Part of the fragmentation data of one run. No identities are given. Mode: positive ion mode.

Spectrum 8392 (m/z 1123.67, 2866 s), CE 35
994.57; 7 | 995.59; 4 | 1065.62; 100 | 1066.58; 62 | 1067.62; 23 | 1105.62; 23 | 1106.67; 14 | 1107.66; 6

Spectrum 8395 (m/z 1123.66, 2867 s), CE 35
994.55; 8 | 995.61; 4 | 1065.63; 100 | 1066.66; 54 | 1067.73; 18 | 1105.64; 22 | 1106.71; 16 | 1107.69; 6

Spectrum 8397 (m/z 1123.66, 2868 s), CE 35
994.61; 6 | 995.65; 5 | 1065.66; 100 | 1066.63; 57 | 1067.60; 19 | 1105.67; 25 | 1106.70; 17 | 1107.83; 4

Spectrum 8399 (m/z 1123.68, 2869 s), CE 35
994.60; 7 | 995.58; 5 | 1065.65; 100 | 1066.63; 60 | 1067.75; 19 | 1105.63; 24 | 1106.67; 15 | 1107.71; 6

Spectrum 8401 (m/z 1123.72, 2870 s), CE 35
994.57; 8 | 995.56; 5 | 1065.64; 100 | 1066.60; 66 | 1067.66; 20 | 1105.58; 25 | 1106.67; 18 | 1107.71; 6

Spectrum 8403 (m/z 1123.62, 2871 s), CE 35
994.63; 8 | 995.55; 5 | 1065.60; 100 | 1066.65; 65 | 1067.70; 16 | 1105.70; 24 | 1106.68; 13 | 1107.68; 4

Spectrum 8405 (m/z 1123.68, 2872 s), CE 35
994.59; 7 | 995.56; 5 | 1065.64; 100 | 1066.66; 57 | 1067.72; 18 | 1105.63; 21 | 1106.62; 15 | 1107.67; 7

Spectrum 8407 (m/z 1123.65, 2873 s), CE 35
994.54; 7 | 1065.64; 100 | 1066.63; 57 | 1067.58; 18 | 1105.65; 22 | 1106.64; 15 | 1107.70; 5

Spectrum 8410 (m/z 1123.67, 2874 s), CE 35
994.55; 7 | 995.62; 5 | 1065.65; 100 | 1066.66; 63 | 1067.62; 19 | 1095.70; 5 | 1105.65; 25 | 1106.65; 14 | 1107.67; 5

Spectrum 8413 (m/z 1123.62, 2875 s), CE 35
994.51; 7 | 995.61; 4 | 1065.61; 100 | 1066.60; 60 | 1067.67; 19 | 1105.64; 23 | 1106.64; 14 | 1107.78; 5

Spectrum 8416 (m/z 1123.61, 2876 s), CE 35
994.61; 8 | 1065.64; 100 | 1066.67; 58 | 1067.72; 17 | 1105.68; 22 | 1106.65; 13 | 1107.66; 5

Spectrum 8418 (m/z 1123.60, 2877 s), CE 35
994.60; 6 | 995.58; 4 | 1065.61; 100 | 1066.64; 58 | 1067.77; 18 | 1105.66; 23 | 1106.70; 15 | 1107.78; 4

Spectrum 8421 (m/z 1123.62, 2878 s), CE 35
994.63; 7 | 995.65; 5 | 1037.65; 4 | 1065.60; 100 | 1066.65; 61 | 1067.70; 19 | 1105.63; 24 | 1106.71; 16 | 1107.72; 5

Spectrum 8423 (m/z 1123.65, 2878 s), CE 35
994.51; 7 | 1065.61; 100 | 1066.64; 54 | 1067.72; 19 | 1105.59; 22 | 1106.65; 14 | 1107.74; 5

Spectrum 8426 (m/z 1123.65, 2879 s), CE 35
994.61; 9 | 995.63; 5 | 1065.62; 100 | 1066.63; 54 | 1067.62; 18 | 1105.66; 23 | 1106.71; 15 | 1107.77; 5

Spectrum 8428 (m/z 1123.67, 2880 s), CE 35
994.64; 8 | 1065.65; 100 | 1066.64; 62 | 1067.71; 19 | 1105.62; 22 | 1106.63; 16 | 1107.73; 5

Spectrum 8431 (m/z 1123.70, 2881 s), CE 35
994.63; 8 | 995.58; 5 | 1065.59; 100 | 1066.60; 63 | 1067.74; 20 | 1095.71; 4 | 1105.64; 21 | 1106.65; 16 | 1107.72; 5

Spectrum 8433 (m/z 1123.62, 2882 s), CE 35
994.53; 7 | 1065.61; 100 | 1066.58; 58 | 1067.60; 21 | 1105.63; 22 | 1106.67; 16

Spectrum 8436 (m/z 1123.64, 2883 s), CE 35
994.61; 7 | 995.64; 5 | 1065.63; 100 | 1066.68; 62 | 1067.70; 18 | 1105.67; 24 | 1106.72; 18 | 1107.68; 4

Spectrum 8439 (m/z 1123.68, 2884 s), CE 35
994.62; 8 | 1037.74; 5 | 1065.64; 100 | 1066.65; 64 | 1067.73; 20 | 1105.68; 26 | 1106.61; 16 | 1107.81; 5

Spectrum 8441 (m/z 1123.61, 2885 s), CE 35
994.62; 10 | 995.67; 5 | 1065.63; 100 | 1066.66; 63 | 1067.63; 21 | 1095.56; 5 | 1105.71; 22 | 1106.66; 12 | 1107.74; 7

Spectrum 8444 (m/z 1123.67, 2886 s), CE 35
994.56; 7 | 995.61; 5 | 1065.64; 100 | 1066.66; 62 | 1067.70; 21 | 1105.59; 22 | 1106.62; 17 | 1107.73; 6

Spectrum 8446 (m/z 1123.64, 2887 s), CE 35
994.54; 6 | 1065.61; 100 | 1066.66; 60 | 1067.71; 20 | 1105.63; 23 | 1106.70; 16 | 1107.73; 5

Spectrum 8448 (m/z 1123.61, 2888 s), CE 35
994.66; 7 | 1065.59; 100 | 1066.62; 61 | 1067.74; 19 | 1105.67; 26 | 1106.71; 15 | 1107.63; 5

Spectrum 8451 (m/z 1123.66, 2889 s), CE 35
994.58; 8 | 995.64; 5 | 1065.59; 100 | 1066.61; 61 | 1067.73; 20 | 1105.66; 24 | 1106.75; 15 | 1107.77; 5

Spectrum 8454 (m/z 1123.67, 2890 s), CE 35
994.64; 10 | 995.68; 4 | 1065.65; 100 | 1066.63; 60 | 1067.59; 20 | 1105.64; 23 | 1106.67; 16

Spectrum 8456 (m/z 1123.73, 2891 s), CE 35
994.59; 8 | 995.70; 5 | 1037.72; 4 | 1065.60; 100 | 1066.68; 66 | 1067.68; 24 | 1095.75; 4 | 1105.69; 23 | 1106.70; 16 | 1107.75; 6

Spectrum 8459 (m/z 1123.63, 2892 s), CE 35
994.55; 7 | 995.54; 5 | 1065.68; 100 | 1066.63; 60 | 1067.64; 19 | 1105.68; 24 | 1106.65; 15

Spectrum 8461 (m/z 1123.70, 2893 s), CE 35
994.61; 9 | 1065.64; 100 | 1066.64; 56 | 1067.60; 18 | 1105.64; 22 | 1106.69; 15 | 1107.75; 6

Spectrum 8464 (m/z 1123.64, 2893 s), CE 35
994.64; 7 | 995.67; 4 | 1065.61; 100 | 1066.58; 58 | 1067.69; 19 | 1105.62; 24 | 1106.64; 13 | 1107.78; 5

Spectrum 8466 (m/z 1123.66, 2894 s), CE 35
994.67; 7 | 995.71; 5 | 1065.59; 100 | 1066.66; 61 | 1067.76; 19 | 1105.67; 25 | 1106.65; 15 | 1107.74; 4

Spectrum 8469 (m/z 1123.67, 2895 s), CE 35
994.61; 10 | 1037.62; 5 | 1065.62; 100 | 1066.60; 68 | 1067.70; 21 | 1105.62; 25 | 1106.68; 18 | 1107.66; 5

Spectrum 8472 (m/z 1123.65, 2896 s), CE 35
994.67; 6 | 995.65; 4 | 1065.61; 100 | 1066.63; 54 | 1067.65; 18 | 1105.66; 22 | 1106.69; 15 | 1107.70; 5

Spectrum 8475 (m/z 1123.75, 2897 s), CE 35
994.65; 6 | 995.68; 6 | 1065.64; 100 | 1066.64; 62 | 1067.62; 19 | 1105.69; 23 | 1106.68; 15 | 1107.74; 6

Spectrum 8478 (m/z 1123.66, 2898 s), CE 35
994.63; 8 | 995.61; 5 | 1065.62; 100 | 1066.63; 61 | 1067.68; 19 | 1105.63; 25 | 1106.66; 16 | 1107.74; 5

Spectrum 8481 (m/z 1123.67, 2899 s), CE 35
994.56; 7 | 995.65; 5 | 1065.64; 100 | 1066.64; 60 | 1067.64; 21 | 1105.67; 26 | 1106.70; 15 | 1107.61; 5

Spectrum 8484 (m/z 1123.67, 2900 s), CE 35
994.56; 7 | 995.62; 4 | 1065.67; 100 | 1066.64; 58 | 1067.72; 19 | 1105.66; 22 | 1106.68; 15 | 1107.73; 5

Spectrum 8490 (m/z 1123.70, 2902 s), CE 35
994.55; 7 | 995.59; 5 | 1065.65; 100 | 1066.65; 63 | 1067.67; 17 | 1105.68; 24 | 1106.65; 16 | 1107.64; 5

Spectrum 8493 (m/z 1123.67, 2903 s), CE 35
994.59; 5 | 995.63; 5 | 1065.63; 100 | 1066.64; 59 | 1067.64; 18 | 1105.66; 26 | 1106.70; 15 | 1107.70; 5

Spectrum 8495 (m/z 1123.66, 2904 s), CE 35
994.62; 7 | 995.58; 4 | 1065.67; 100 | 1066.66; 59 | 1067.67; 21 | 1095.69; 4 | 1105.67; 26 | 1106.63; 14 | 1107.64; 6

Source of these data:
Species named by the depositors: Lotus japonicus
MS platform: LTQ-FT (Thermo Fisher Scientific)
Sample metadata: tissue: flower; ecotype: MG-20; organism: Lotus japonicus
Title: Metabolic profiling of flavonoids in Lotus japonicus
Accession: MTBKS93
